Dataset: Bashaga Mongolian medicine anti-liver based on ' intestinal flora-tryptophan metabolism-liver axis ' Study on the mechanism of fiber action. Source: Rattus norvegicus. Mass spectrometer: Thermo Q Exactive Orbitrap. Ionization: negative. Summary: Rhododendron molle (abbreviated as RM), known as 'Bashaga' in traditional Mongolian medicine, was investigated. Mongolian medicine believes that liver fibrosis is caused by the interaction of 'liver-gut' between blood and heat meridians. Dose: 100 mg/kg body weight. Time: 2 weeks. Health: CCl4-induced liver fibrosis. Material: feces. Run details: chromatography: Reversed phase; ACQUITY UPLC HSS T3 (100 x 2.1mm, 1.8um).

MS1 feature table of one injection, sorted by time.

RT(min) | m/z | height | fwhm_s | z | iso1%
12.79 | 523.2724 | 6.6e4 | 9 | - | -
12.79 | 114.0083 | 3.7e4 | 13 | - | -
12.79 | 281.9915 | 3.6e4 | 15 | - | -
12.82 | 580.9883 | 1.5e5 | 9 | - | -
12.82 | 346.9300 | 9.4e4 | 28 | - | -
12.82 | 244.9029 | 7.4e4 | 19 | - | -
12.82 | 270.7779 | 5.2e4 | 15 | - | -
12.82 | 252.9274 | 3.3e4 | 9 | - | -
12.86 | 182.9183 | 2.0e5 | 24 | - | -
12.86 | 353.1998 | 1.2e5 | 15 | - | -
12.86 | 118.9255 | 1.1e5 | 11 | - | -
12.86 | 239.9444 | 7.5e4 | 19 | - | -
12.86 | 228.9040 | 7.4e4 | 13 | - | -
12.86 | 115.9521 | 6.7e4 | 9 | - | -
12.86 | 109.0029 | 6.2e4 | 26 | - | -
12.86 | 348.9250 | 5.7e4 | 9 | - | -
12.86 | 152.9202 | 4.5e4 | 6 | - | -
